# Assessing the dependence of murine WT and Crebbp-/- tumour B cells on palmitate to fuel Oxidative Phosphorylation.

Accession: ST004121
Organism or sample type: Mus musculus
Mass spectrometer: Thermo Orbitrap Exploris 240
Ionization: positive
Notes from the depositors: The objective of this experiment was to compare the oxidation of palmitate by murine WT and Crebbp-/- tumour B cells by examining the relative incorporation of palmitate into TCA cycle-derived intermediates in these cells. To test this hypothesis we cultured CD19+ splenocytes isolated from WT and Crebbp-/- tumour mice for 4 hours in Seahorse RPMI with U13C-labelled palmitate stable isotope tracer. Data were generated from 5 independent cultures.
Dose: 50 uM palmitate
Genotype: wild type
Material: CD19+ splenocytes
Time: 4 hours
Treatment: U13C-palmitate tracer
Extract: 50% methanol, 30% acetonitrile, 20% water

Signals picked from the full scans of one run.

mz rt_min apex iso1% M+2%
452.395 6.02 4.3e4 - -
117.068 6.03 2.1e5 - -
428.239 6.03 4.5e4 - -
186.124 6.05 4.8e5 - -
204.123 6.05 2.9e5 - -
329.154 6.05 1.8e5 - -
231.134 6.05 1.6e5 - -
193.161 6.05 9.0e4 - -
330.169 6.05 8.5e4 - -
212.138 6.05 7.9e4 - -
410.184 6.05 4.4e4 - -
355.186 6.05 4.4e4 - -
101.071 6.07 2.3e5 - -
98.071 6.07 2.1e5 - -
498.281 6.07 2.1e5 33 -
446.169 6.07 1.3e5 - -
124.087 6.07 6.2e4 - -
97.040 6.07 5.2e4 - -
95.061 6.08 9.5e5 7 -
120.084 6.08 7.5e5 - -
116.073 6.08 3.9e5 - -
116.068 6.08 3.3e5 - -
121.087 6.08 2.6e5 - -
329.165 6.08 1.9e5 - -
309.148 6.08 1.2e5 - -
116.065 6.08 1.2e5 - -
116.076 6.08 1.2e5 - -
116.053 6.08 9.8e4 - -
194.048 6.08 9.7e4 - -
245.150 6.08 9.5e4 - -
116.077 6.08 9.4e4 - -
343.186 6.08 5.6e4 - -
474.144 6.08 4.9e4 - -
116.068 6.10 2.8e5 - -
160.097 6.10 2.3e5 - -
503.124 6.10 1.2e5 - -
354.202 6.10 1.1e5 - -
116.078 6.10 5.2e4 - -
286.176 6.10 5.1e4 - -
328.162 6.11 4.9e5 - -
282.120 6.14 3.9e5 12 -
323.175 6.14 7.1e4 - -
331.172 6.14 5.9e4 - -
271.227 6.14 4.4e4 - -
445.165 6.16 9.6e5 - -
292.036 6.16 2.5e5 - -
349.118 6.16 7.5e4 - -
383.205 6.16 5.0e4 - -
348.070 6.16 4.8e4 - -
210.112 6.17 1.1e5 - -
130.159 6.17 8.4e4 - -
340.123 6.17 5.7e4 - -
445.667 6.17 5.4e4 - -
338.342 6.17 5.3e4 - -
505.120 6.17 4.5e4 - -
536.140 6.17 4.5e4 - -
294.033 6.19 1.3e5 - -
718.023 6.21 1.6e5 - -
229.122 6.21 9.6e4 - -
722.017 6.21 9.2e4 - -
95.061 6.22 7.1e5 - -
163.116 6.22 5.3e5 - -
146.081 6.22 1.3e5 - -
343.006 6.22 7.8e4 - -
335.128 6.22 7.6e4 - -
251.091 6.22 5.0e4 - -
341.009 6.22 4.8e4 - -
871.152 6.22 4.6e4 - -
873.149 6.22 4.3e4 - -
349.994 6.22 4.3e4 - -
290.002 6.24 6.3e4 - -
80.948 6.24 4.3e4 - -
378.133 6.25 2.4e5 - -
193.095 6.25 1.7e5 - -
182.081 6.27 2.5e5 - -
100.078 6.27 4.5e4 - -
212.107 6.28 7.4e4 - -
313.983 6.28 5.7e4 - -
79.008 6.30 9.4e4 - -
182.081 6.33 5.1e5 14 -
79.230 6.33 1.4e5 - -
179.041 6.34 5.4e5 - -
79.452 6.34 1.3e5 - -
211.133 6.34 4.7e4 - -
118.086 6.36 7.4e5 - -
177.043 6.36 6.5e5 - -
122.081 6.36 5.4e5 - -
79.008 6.36 1.5e5 - -
229.155 6.36 8.8e4 - -
194.085 6.37 9.7e5 - -
212.090 6.37 3.9e5 - -
212.110 6.37 6.8e4 - -
468.390 6.37 4.4e4 - -
147.092 6.39 5.3e5 - -
165.055 6.39 8.7e4 - -
333.169 6.39 5.4e4 - -
237.185 6.39 4.3e4 - -
182.081 6.40 5.8e5 - -
78.786 6.40 1.0e5 - -
162.107 6.40 8.5e4 - -
186.124 6.42 4.0e5 - -
212.107 6.42 5.3e4 - -
122.081 6.44 9.3e5 5 -
162.108 6.44 1.5e5 - -
79.896 6.44 5.3e4 - -
786.165 6.47 6.5e4 - -
193.161 6.47 4.8e4 - -
79.008 6.48 3.4e5 - -
79.674 6.48 1.8e5 - -
162.120 6.48 5.8e4 - -
79.230 6.50 4.2e5 - -
712.568 6.50 5.6e4 - -
199.108 6.50 4.9e4 - -
496.421 6.50 4.5e4 - -
79.452 6.53 4.0e5 - -
103.039 6.53 2.4e5 - -
102.091 6.53 9.6e4 - -
553.558 6.53 7.4e4 - -
215.158 6.53 6.2e4 - -
452.045 6.53 4.7e4 - -
390.055 6.53 4.7e4 - -
181.038 6.54 4.5e5 - -
118.123 6.54 4.8e4 - -
872.077 6.56 2.1e5 - -
314.544 6.56 7.8e4 - -
715.032 6.56 6.8e4 - -
713.567 6.56 6.5e4 - -
725.049 6.56 5.1e4 - -
88.064 6.56 4.6e4 - -
656.070 6.57 2.3e5 - -
98.071 6.57 1.0e5 - -
392.051 6.57 8.3e4 - -
363.553 6.57 8.2e4 - -
397.045 6.57 6.8e4 - -
203.085 6.57 6.2e4 - -
475.551 6.57 4.8e4 - -
443.058 6.59 1.1e5 - -
182.190 6.59 9.3e4 - -
611.055 6.59 8.2e4 - -
558.052 6.59 5.1e4 - -
86.097 6.59 4.6e4 - -
147.092 6.60 4.9e5 - -
418.554 6.60 3.3e5 - -
442.060 6.60 2.2e5 - -
450.048 6.60 2.0e5 - -
395.048 6.60 1.8e5 - -
311.549 6.60 1.5e5 - -
715.103 6.60 7.9e4 - -
183.035 6.60 7.2e4 - -
226.993 6.60 5.5e4 - -
715.563 6.60 5.1e4 72 -
551.561 6.60 4.6e4 - -
525.559 6.60 4.5e4 - -
146.118 6.62 6.0e5 - -
605.063 6.62 3.9e5 - -
497.060 6.62 3.1e5 20 -
420.551 6.62 2.1e5 - -
664.058 6.62 2.0e5 - -
503.051 6.62 1.6e5 - -
871.079 6.62 1.5e5 - -
389.057 6.62 1.3e5 - -
421.549 6.62 1.3e5 32 -
472.555 6.62 1.2e5 - -
291.038 6.62 7.8e4 - -
549.065 6.62 7.4e4 - -
552.559 6.62 6.0e4 - -
470.558 6.62 5.7e4 - -
343.042 6.62 4.6e4 - -
196.067 6.62 4.3e4 - -
444.057 6.64 7.8e5 - -
79.230 6.64 6.7e5 - -
554.057 6.64 6.3e5 54 32
552.060 6.64 5.9e5 - -
79.008 6.64 5.6e5 - -
79.452 6.64 5.4e5 - -
122.097 6.64 4.7e5 - -
551.062 6.64 4.0e5 - -
660.064 6.64 4.0e5 - -
658.067 6.64 3.8e5 - -
393.051 6.64 3.5e5 - -
391.054 6.64 3.3e5 - -
79.674 6.64 3.1e5 - -
339.049 6.64 3.0e5 - -
78.786 6.64 3.0e5 - -
419.552 6.64 2.9e5 - -
662.061 6.64 2.8e5 - -
344.041 6.64 2.7e5 - -
604.065 6.64 1.8e5 - -
603.066 6.64 1.8e5 - -
341.045 6.64 1.5e5 - -
312.547 6.64 1.4e5 - -
337.051 6.64 1.2e5 - -
230.047 6.64 1.1e5 - -
366.549 6.64 1.0e5 - -
367.547 6.64 7.7e4 - -
394.047 6.64 6.5e4 - -
714.565 6.64 6.4e4 - -
78.564 6.64 6.2e4 - -
821.071 6.64 5.9e4 - -
874.573 6.64 5.2e4 - -
178.268 6.64 5.0e4 - -
711.570 6.64 4.6e4 - -
872.575 6.64 4.6e4 - -
446.054 6.65 9.6e5 36 58
721.055 6.65 8.1e5 6 26
181.038 6.65 7.2e5 - -
553.059 6.65 5.9e5 - -
499.057 6.65 4.3e5 - -
607.060 6.65 4.0e5 47 60
445.055 6.65 4.0e5 - -
289.041 6.65 3.4e5 - -
501.054 6.65 3.0e5 - -
606.062 6.65 2.9e5 - -
550.063 6.65 2.3e5 - -
875.072 6.65 2.2e5 89 48
417.555 6.65 1.9e5 - -
232.044 6.65 1.5e5 - -
364.552 6.65 1.4e5 - -
471.557 6.65 1.3e5 - -
79.896 6.65 1.3e5 - -
310.550 6.65 1.2e5 - -
313.546 6.65 1.1e5 - -
416.557 6.65 1.1e5 - -
473.554 6.65 1.0e5 - -
234.041 6.65 7.4e4 - -
554.556 6.65 5.4e4 - -
505.049 6.65 5.0e4 - -
819.074 6.65 4.8e4 - -
177.769 6.65 4.8e4 - -
873.076 6.67 2.3e5 - -
874.074 6.67 2.1e5 - -
365.550 6.67 1.7e5 - -
495.063 6.67 1.2e5 - -
870.080 6.67 8.7e4 - -
610.056 6.67 6.9e4 - -
474.552 6.68 7.2e4 - -
380.149 6.70 8.9e4 - -
192.138 6.71 2.7e5 - -
167.049 6.71 1.8e5 - -
166.053 6.71 1.0e5 - -
204.123 6.71 8.5e4 - -
193.095 6.73 1.7e5 - -
208.133 6.73 6.2e4 - -
313.983 6.73 4.7e4 - -
247.058 6.74 4.2e5 9 -
269.040 6.74 1.2e5 - -
714.030 6.74 7.4e4 - -
335.128 6.74 6.8e4 - -
193.161 6.74 6.3e4 - -
345.003 6.74 6.2e4 - -
181.999 6.74 6.0e4 - -
347.000 6.74 5.4e4 - -
203.139 6.74 4.9e4 - -
183.996 6.74 4.6e4 - -
84.045 6.74 4.4e4 - -
147.092 6.76 4.1e5 - -
720.020 6.76 1.6e5 - -
716.026 6.76 1.5e5 - -
722.017 6.76 1.0e5 - -
156.984 6.76 7.8e4 - -
229.122 6.76 7.6e4 - -
343.006 6.76 7.5e4 - -
480.128 6.76 7.4e4 - -
290.002 6.76 5.9e4 - -
337.125 6.76 5.9e4 - -
871.151 6.76 4.7e4 - -
873.148 6.76 4.4e4 - -
112.087 6.77 9.6e5 - -
205.068 6.77 2.3e5 - -
239.139 6.79 8.6e5 13 -
292.036 6.79 3.7e5 - -
190.107 6.79 3.6e5 - -
419.316 6.79 5.2e4 - -
351.991 6.79 5.1e4 - -
286.238 6.79 4.9e4 - -
118.086 6.81 8.0e5 - -
212.088 6.81 4.0e5 - -
391.284 6.81 1.1e5 - -
323.175 6.81 8.2e4 - -
401.195 6.81 7.7e4 - -
368.600 6.81 6.2e4 - -
312.326 6.81 5.0e4 - -
283.165 6.81 4.8e4 - -
242.158 6.81 4.4e4 - -
294.033 6.82 1.1e5 - -
349.995 6.82 6.8e4 - -
388.197 6.82 6.7e4 - -
80.948 6.82 5.8e4 - -
400.244 6.84 6.7e5 - -
313.176 6.84 2.6e5 21 -
425.179 6.84 1.7e5 24 -
228.123 6.84 1.2e5 - -
333.169 6.84 1.1e5 - -
199.097 6.84 4.4e4 - -
365.207 6.85 2.5e5 - -
503.124 6.85 1.9e5 - -
505.120 6.85 7.4e4 - -
118.086 6.87 7.8e5 - -
257.150 6.87 3.3e5 - -
226.107 6.87 6.0e4 - -
371.316 6.88 1.5e5 29 -
212.138 6.88 8.8e4 - -
172.110 6.88 4.5e4 - -
85.076 6.88 4.3e4 - -
259.092 6.90 1.5e5 - -
297.243 6.90 6.9e4 - -
261.160 6.90 5.8e4 - -
186.222 6.90 4.7e4 - -
117.066 6.91 1.8e5 - -
627.116 6.91 9.2e4 - -
645.127 6.91 6.2e4 - -
515.988 6.91 5.5e4 - -
212.079 6.91 5.1e4 - -
223.116 6.91 4.5e4 - -
147.092 6.93 4.4e5 - -
596.217 6.93 6.5e4 - -
202.107 6.93 4.5e4 - -
175.123 6.94 6.0e5 - -
445.667 6.94 8.0e4 - -
385.129 6.94 6.8e4 - -
299.160 6.94 5.9e4 - -
366.211 6.94 5.6e4 - -
474.144 6.94 5.2e4 - -
228.232 6.94 4.4e4 - -
336.181 6.96 6.2e4 - -
100.074 6.96 6.0e4 - -
212.089 6.98 4.5e5 - -
656.253 6.98 2.1e5 - -
439.211 6.98 7.9e4 - -
316.069 6.98 4.8e4 - -
149.023 6.98 4.6e4 - -
193.161 6.99 1.2e5 - -
342.202 6.99 8.8e4 - -
199.133 6.99 6.0e4 - -
402.144 7.01 6.1e4 - -
385.197 7.02 7.3e4 - -
168.077 7.02 6.9e4 - -
351.124 7.02 5.9e4 - -
291.069 7.04 1.0e5 - -
166.975 7.04 7.5e4 - -
405.173 7.04 5.6e4 - -
314.269 7.04 4.9e4 - -
339.621 7.05 2.8e5 31 -
256.059 7.05 8.3e4 - -
664.117 7.05 7.1e4 - -
434.039 7.07 1.1e5 - -
248.113 7.07 9.0e4 - -
290.035 7.07 6.8e4 - -
252.049 7.07 4.9e4 - -
171.108 7.07 4.8e4 - -
104.073 7.08 5.9e4 - -
467.147 7.08 5.8e4 - -
340.619 7.08 5.6e4 - -
162.076 7.08 4.5e4 - -
424.187 7.10 2.7e5 15 -
188.103 7.10 8.1e4 - -
212.075 7.10 5.5e4 - -
197.154 7.10 4.7e4 - -
185.117 7.10 4.5e4 - -
175.123 7.12 5.8e5 - -
236.073 7.12 2.8e5 - -
246.134 7.12 1.0e5 - -
261.121 7.12 8.0e4 - -
616.177 7.12 6.2e4 - -
279.159 7.12 5.8e4 - -
461.130 7.12 4.8e4 - -
162.112 7.13 6.9e5 - -
190.107 7.13 5.2e5 12 -
100.112 7.13 2.7e5 - -
316.162 7.13 1.6e5 - -
231.134 7.13 1.3e5 - -
187.108 7.13 1.2e5 - -
550.709 7.13 1.1e5 52 -
174.112 7.13 5.6e4 - -
225.123 7.13 5.5e4 - -
119.070 7.13 5.0e4 - -
271.227 7.13 5.0e4 - -
214.127 7.13 4.3e4 - -
193.161 7.15 1.4e5 - -
216.066 7.15 8.6e4 - -
189.123 7.15 5.5e4 - -
235.077 7.15 5.2e4 - -
375.117 7.15 4.6e4 - -
250.051 7.16 7.1e5 8 -
382.201 7.16 3.6e5 21 -
102.055 7.16 3.1e5 - -
241.130 7.16 3.1e5 - -
416.028 7.16 8.2e4 - -
244.118 7.16 7.7e4 - -
294.134 7.16 4.8e4 - -
146.081 7.16 4.5e4 - -
405.190 7.16 4.5e4 - -
175.123 7.18 5.8e5 - -
74.060 7.18 2.3e5 - -
486.281 7.18 1.8e5 - -
452.217 7.18 7.2e4 - -
331.153 7.18 7.1e4 - -
263.074 7.18 6.9e4 - -
657.256 7.18 6.7e4 - -
275.091 7.18 6.2e4 - -
